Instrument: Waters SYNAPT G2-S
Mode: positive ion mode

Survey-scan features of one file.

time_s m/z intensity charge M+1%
110 157.076 1.2e4 - -
110 234.149 9.0e3 - -
110 245.092 8.7e3 1 17
110 203.081 7.6e3 - -
110 175.087 6.7e3 - -
112 366.155 2.1e5 - -
112 164.071 1.5e5 - -
112 190.123 2.1e4 - -
112 263.139 1.5e4 1 17
112 350.123 1.3e4 - -
113 118.065 1.6e4 - -
115 431.097 7.2e5 - -
115 188.074 4.9e5 - -
115 226.144 4.3e4 - -
115 109.101 6.8e3 - -
116 279.134 6.5e4 - -
116 237.123 3.6e4 - -
116 175.123 3.4e4 - -
116 251.139 1.8e4 - -
116 319.126 1.5e4 - -
116 191.118 1.2e4 - -
116 192.102 1.1e4 - -
116 134.097 9.1e3 - -
116 261.123 7.0e3 - -
118 350.102 8.0e4 - -
118 497.133 5.3e4 - -
118 453.143 4.6e4 - -
118 275.070 4.0e4 - -
118 422.101 3.0e4 - -
118 189.033 2.3e4 - -
119 197.117 1.0e4 - -
120 226.144 5.1e4 1 12
120 180.138 7.7e3 - -
120 444.160 7.2e3 - -
121 234.149 2.5e4 1 14
121 428.189 2.5e4 1 18
121 109.101 7.3e3 - -
122 251.139 1.7e4 - -
123 172.097 2.8e4 1 8
123 297.144 1.2e4 1 17
125 257.081 1.3e5 1 13
125 433.112 7.2e4 1 20
125 146.060 4.2e4 1 8
125 295.078 7.6e3 - -
125 455.095 7.3e3 - -
126 301.212 1.8e4 - -
126 215.118 8.3e3 1 20
127 180.102 1.7e4 - -
127 208.097 7.5e3 - -
128 182.129 1.4e4 - -
131 147.044 1.7e4 - -
132 431.096 5.1e4 - -
132 255.065 3.3e4 - -
132 297.144 2.6e4 1 17
132 319.127 1.2e4 - -
132 239.140 7.8e3 - -
133 216.123 1.7e4 1 14
133 238.105 9.2e3 1 12
136 109.065 7.4e3 - -
137 266.139 9.2e3 1 16
138 130.065 1.3e5 1 8
138 233.092 3.3e4 - -
139 182.129 6.7e4 1 10
140 257.081 2.7e5 1 13
140 455.094 2.4e4 1 20
140 433.112 2.2e4 1 25
140 163.039 8.5e3 - -
140 123.044 7.2e3 - -
145 226.144 2.9e4 1 11
145 208.095 2.6e4 - -
145 186.113 1.5e4 1 11
145 248.126 7.2e3 - -
146 271.060 1.6e5 1 12
147 447.092 3.4e5 1 18
147 477.102 2.0e4 - -
147 344.207 1.8e4 - -
147 469.074 9.4e3 1 21
147 301.071 8.4e3 - -
149 316.212 2.1e4 1 18
151 234.149 1.2e4 - -
152 273.076 1.5e5 1 13
152 449.107 6.6e4 1 19
152 230.139 2.7e4 1 10
152 252.121 1.4e4 1 11
152 471.089 1.0e4 1 23
152 212.128 8.0e3 1 13
152 373.147 6.9e3 - -
153 316.212 3.7e4 1 16
159 206.081 6.9e3 - -
160 239.139 2.9e4 1 13
160 134.097 1.5e4 1 12
160 305.111 1.0e4 - -
160 197.129 7.5e3 1 12
161 271.060 5.8e4 1 12
164 252.160 1.1e4 1 16
164 289.116 8.2e3 - -
164 191.118 6.9e3 - -
166 346.223 8.3e3 - -
168 267.137 1.4e4 1 20
169 220.064 1.9e4 1 9
169 175.148 8.2e3 1 13
173 309.144 2.3e4 1 13
173 149.060 7.9e3 1 9
174 177.164 3.6e4 1 14
174 411.198 2.5e4 1 21
174 271.060 1.6e4 1 15
177 273.076 2.9e4 1 16
177 118.065 1.1e4 - -
177 146.060 1.1e4 - -
180 186.112 2.2e4 1 10
181 200.128 7.5e3 - -
182 416.264 1.4e4 1 20
184 436.159 1.6e4 1 23
184 243.102 1.3e4 1 15
188 297.144 5.9e4 1 13
188 273.076 9.7e3 1 17
188 255.134 7.5e3 - -
188 192.102 7.3e3 1 12
191 243.102 3.1e4 1 13
191 383.112 2.2e4 1 22
191 436.159 2.2e4 1 21
191 441.115 1.4e4 1 22
191 308.104 7.3e3 - -
191 419.133 7.1e3 1 26
192 372.238 1.4e4 1 19
193 238.144 8.6e3 1 14
193 278.136 7.7e3 1 14
194 156.066 7.3e3 - -
201 239.139 1.5e4 1 13
201 134.096 7.2e3 - -
209 216.138 1.1e5 1 12
209 201.115 1.7e4 1 15
209 150.091 1.1e4 - -
209 233.141 9.5e3 - -
209 234.148 9.1e3 - -
212 245.095 3.9e4 1 8
214 175.148 1.2e4 1 18
214 409.183 9.2e3 1 26
218 255.065 5.1e4 1 15
224 270.170 8.2e4 1 14
224 252.159 5.6e4 - -
224 292.152 2.4e4 1 14
224 177.128 1.5e4 1 13
228 234.149 2.0e4 1 15
242 397.183 1.1e4 1 21
242 195.138 8.1e3 1 14
269 255.065 5.4e4 1 12
282 445.112 1.5e4 1 21
289 374.253 1.1e4 1 19
320 251.162 2.5e4 1 15
327 259.096 1.7e4 - -
328 298.201 2.2e4 1 13
328 489.102 1.4e4 - -
330 374.254 3.1e4 1 19
330 705.381 2.9e4 1 33
343 244.154 6.9e3 - -
345 285.075 7.4e3 - -
346 398.253 1.7e4 - -
347 271.060 2.3e4 1 16
350 1097.725 9.7e4 - -
350 1097.784 9.6e4 - -
350 1097.667 9.2e4 - -
350 1097.607 8.1e4 - -
350 1097.843 8.1e4 - -
350 1036.741 7.4e4 - -
350 1097.902 6.9e4 - -
350 1097.961 5.7e4 - -
350 982.280 5.5e4 - -
350 1036.629 5.2e4 3 101
350 982.174 4.3e4 - -
350 982.385 4.3e4 - -
350 1098.020 4.3e4 - -
350 1037.075 3.9e4 - -
350 1098.079 2.7e4 - -
350 1097.371 2.7e4 - -
350 1098.139 2.3e4 1 39
350 1165.892 2.1e4 - -
350 1118.315 2.0e4 - -
350 933.067 1.9e4 - -
350 1118.372 1.9e4 - -
350 1036.462 1.9e4 - -
350 1118.197 1.7e4 - -
350 933.417 1.7e4 - -
350 1118.549 1.3e4 - -
350 1103.430 8.5e3 - -
351 1166.146 8.5e4 - -
351 1036.796 7.7e4 - -
351 1166.396 7.3e4 - -
351 1097.548 6.7e4 - -
351 1036.685 6.4e4 - -
351 1097.490 4.9e4 - -
351 982.332 4.3e4 - -
351 1036.574 4.1e4 3 137
351 982.228 4.1e4 - -
351 1037.018 3.9e4 1 15
351 1097.431 3.5e4 - -
351 982.122 3.4e4 - -
351 982.439 3.2e4 - -
351 982.491 2.7e4 - -
351 1036.518 2.6e4 3 266
351 982.068 2.6e4 - -
351 933.216 2.5e4 - -
351 982.543 2.2e4 - -
351 1037.131 2.2e4 - -
351 933.165 2.2e4 - -
351 933.115 2.1e4 - -
351 933.266 2.0e4 - -
351 982.015 1.8e4 - -
351 933.316 1.7e4 - -
351 1099.841 1.5e4 - -
351 1097.313 1.5e4 - -
351 1038.959 1.4e4 - -
351 1098.196 1.4e4 - -
351 1036.407 1.4e4 1 36
351 1100.016 1.4e4 - -
351 1168.703 1.2e4 - -
351 1168.510 1.1e4 - -
351 933.016 1.1e4 - -
351 1099.784 1.1e4 - -
351 982.651 1.0e4 - -
351 984.438 1.0e4 - -
351 1038.793 1.0e4 - -
351 1098.254 9.7e3 - -
351 982.701 9.0e3 - -
351 1172.647 8.8e3 - -
351 1097.256 8.7e3 - -
351 984.226 7.9e3 - -
351 984.122 7.9e3 - -
351 981.911 7.5e3 - -
351 932.966 7.1e3 2 130
352 1040.295 1.1e5 - -
352 1101.430 1.1e5 - -
352 1101.371 1.0e5 - -
352 1170.269 9.8e4 - -
352 1170.208 9.7e4 - -
352 1170.143 9.3e4 1 5
352 1040.240 9.2e4 - -
352 1101.313 8.9e4 - -
352 1040.184 8.4e4 3 114
352 1101.254 8.3e4 1 8
352 1170.085 7.8e4 - -
352 985.544 6.6e4 - -
352 985.595 6.1e4 - -
352 985.490 5.9e4 - -
352 1101.134 5.7e4 - -
352 985.435 4.5e4 - -
352 1169.895 4.1e4 2 180
352 985.385 3.8e4 - -
352 936.315 3.5e4 - -
352 936.366 3.3e4 - -
352 936.265 3.3e4 - -
352 936.216 2.7e4 - -
352 1100.252 2.3e4 - -
352 1168.955 2.3e4 - -
352 985.280 2.0e4 - -
352 1121.962 1.7e4 - -
352 891.824 1.4e4 - -
352 1100.074 1.4e4 - -
352 1168.767 1.4e4 - -
352 984.490 1.2e4 - -
352 1122.196 1.1e4 - -
352 1121.905 1.1e4 - -
352 935.417 1.1e4 - -
352 1107.311 1.1e4 1 45
352 1107.134 1.0e4 - -
352 1038.903 1.0e4 3 274
352 1099.901 1.0e4 - -
352 1038.743 9.8e3 3 152
352 1107.194 9.3e3 1 63
352 1059.633 9.2e3 - -
352 984.281 9.0e3 - -
352 1045.909 8.6e3 - -
352 891.682 8.3e3 3 139
352 1045.740 8.1e3 - -
352 1106.961 7.9e3 - -
352 1045.853 7.6e3 - -
352 984.175 7.4e3 - -
352 1178.459 7.2e3 - -
352 1122.316 7.1e3 - -
352 1103.665 7.0e3 - -
352 1103.549 7.0e3 - -
352 1176.396 6.9e3 1 76
352 1045.685 6.9e3 - -
352 1121.782 6.7e3 - -
353 1101.489 1.1e5 - -
353 1170.333 8.8e4 - -
353 1040.130 7.4e4 3 107
353 1169.958 6.6e4 - -
353 985.647 6.1e4 - -
353 985.754 5.5e4 - -
353 1100.311 3.4e4 - -
353 936.415 3.3e4 - -
353 1101.077 3.1e4 1 54
353 1101.016 2.8e4 1 82
353 985.331 2.8e4 - -
353 1169.831 2.7e4 - -
353 936.465 2.7e4 - -
353 984.647 2.2e4 - -
353 936.565 2.1e4 - -
353 935.662 2.0e4 2 95
353 935.614 1.8e4 2 78
353 935.514 1.7e4 - -
353 1168.893 1.6e4 - -
353 985.227 1.4e4 - -
353 985.173 1.4e4 1 71
353 935.463 1.3e4 - -
353 891.776 1.2e4 - -
353 891.920 1.2e4 - -
353 935.863 1.1e4 1 44
353 891.728 1.1e4 - -
353 1107.372 9.1e3 - -
353 891.632 8.7e3 3 122
353 936.063 8.6e3 - -
353 1122.435 8.5e3 - -
353 1176.333 8.4e3 - -
353 936.015 7.3e3 - -
354 1101.604 8.7e4 - -
354 1100.604 7.0e4 - -
354 1169.206 6.5e4 - -
354 1100.547 6.3e4 - -
354 1100.488 5.9e4 - -
354 1101.786 5.8e4 - -
354 1039.460 5.4e4 - -
354 1040.574 5.4e4 - -
354 1039.514 5.4e4 2 78
354 1039.404 5.3e4 - -
354 1169.143 5.0e4 - -
354 1100.782 4.7e4 - -
354 985.806 4.5e4 - -
354 1039.349 4.4e4 3 100
354 1169.517 4.2e4 2 169
354 985.859 3.8e4 - -
354 1169.081 3.8e4 - -
354 1039.295 3.7e4 3 131
354 1100.370 3.7e4 - -
354 984.910 3.5e4 1 87
354 984.805 3.5e4 - -
354 984.750 3.5e4 - -
354 1039.738 3.3e4 3 235
354 984.857 3.2e4 - -
354 984.699 3.0e4 - -
354 1100.900 2.9e4 - -
354 984.962 2.9e4 1 85
354 986.017 2.3e4 - -
354 985.066 2.3e4 1 60
354 935.563 1.7e4 - -
354 985.119 1.7e4 1 80
354 935.763 1.4e4 1 70
354 935.813 1.1e4 1 57
354 1038.852 1.1e4 - -
354 1099.545 8.1e3 - -
354 1038.460 7.8e3 - -
354 1108.255 7.6e3 - -
354 1059.963 7.0e3 - -
355 1170.518 6.2e4 - -
355 1040.629 6.1e4 - -
355 1170.582 5.5e4 - -
355 1101.961 3.0e4 - -
355 1169.643 2.9e4 - -
355 1169.706 2.3e4 - -
355 1169.768 2.2e4 - -
355 935.714 1.6e4 1 76
355 1099.606 7.5e3 - -
355 1192.397 7.3e3 - -
357 1106.310 7.3e3 - -
359 1170.457 1.7e5 - -
359 1101.665 1.5e5 - -
359 1101.548 1.4e5 - -
359 1101.727 1.4e5 - -
359 1169.457 1.1e5 - -
359 1169.393 1.1e5 - -
359 985.701 1.0e5 - -
359 1100.721 1.0e5 - -
359 1169.267 9.8e4 - -
359 1100.428 8.2e4 - -
359 1169.015 8.0e4 - -
359 1100.961 6.4e4 - -
359 1170.769 6.0e4 - -
359 1170.900 6.0e4 - -
359 1169.582 5.8e4 - -
359 1040.793 4.7e4 - -
359 1170.704 4.7e4 - -
359 1038.515 4.3e4 - -
359 1180.088 3.6e4 - -
359 1098.311 3.3e4 - -
359 1175.398 3.1e4 - -
359 1192.459 2.6e4 - -
359 1178.259 2.5e4 - -
359 1166.833 2.1e4 - -
359 1168.457 1.8e4 - -
359 1170.963 1.7e4 - -
360 1100.842 8.5e4 - -
360 1037.126 5.7e4 - -
360 1166.456 5.5e4 - -
360 1110.608 3.6e4 - -
360 1041.026 2.6e4 - -
360 1108.379 1.6e4 - -
361 1169.331 8.8e4 - -
361 1100.663 7.9e4 - -
361 1112.557 5.4e4 - -
